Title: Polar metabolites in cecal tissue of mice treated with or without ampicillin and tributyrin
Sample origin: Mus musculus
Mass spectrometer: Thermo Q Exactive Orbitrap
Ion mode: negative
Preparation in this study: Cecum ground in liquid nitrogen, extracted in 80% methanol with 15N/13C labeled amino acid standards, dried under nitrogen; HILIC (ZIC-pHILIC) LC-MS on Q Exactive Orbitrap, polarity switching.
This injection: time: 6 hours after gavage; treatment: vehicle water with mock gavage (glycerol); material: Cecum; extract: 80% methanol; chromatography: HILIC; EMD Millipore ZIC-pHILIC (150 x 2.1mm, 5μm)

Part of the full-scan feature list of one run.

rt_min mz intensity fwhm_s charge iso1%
9.09 147.045 4.6e4 15 - -
9.09 160.007 4.6e4 21 - -
9.12 61.008 1.4e5 10 - -
9.12 131.037 1.3e5 8 - -
9.12 159.068 1.2e5 8 - -
9.12 133.052 1.0e5 15 - -
9.12 226.039 1.0e5 17 - -
9.12 122.036 1.0e5 19 - -
9.12 105.046 9.2e4 10 - -
9.12 108.057 7.6e4 8 - -
9.12 112.988 6.9e4 69 - -
9.12 172.063 6.4e4 8 - -
9.12 162.067 5.5e4 10 - -
9.12 146.072 5.5e4 10 - -
9.12 189.078 4.9e4 8 - -
9.12 202.073 4.8e4 8 - -
9.12 221.030 4.4e4 31 - -
9.12 135.068 4.3e4 6 - -
9.12 138.031 4.0e4 10 - -
9.12 215.068 3.7e4 21 - -
9.12 110.044 3.6e4 8 - -
9.12 140.047 3.4e4 21 - -
9.12 225.089 3.3e4 6 - -
9.15 99.009 2.3e5 251 - -
9.15 169.098 2.3e5 210 - -
9.15 173.009 2.0e5 50 - -
9.15 144.030 9.7e4 21 - -
9.15 173.096 9.0e4 17 - -
9.15 206.082 3.6e4 82 - -
9.15 220.018 3.5e4 73 - -
9.19 59.014 3.3e5 19 - -
9.19 188.093 1.5e5 31 - -
9.19 118.051 4.5e4 38 - -
9.22 144.103 1.9e5 19 - -
9.22 60.977 1.4e5 15 - -
9.22 117.019 1.4e5 31 - -
9.22 93.009 4.3e4 10 - -
9.25 162.077 1.7e5 21 - -
9.25 61.008 1.4e5 15 - -
9.25 66.010 1.4e5 15 - -
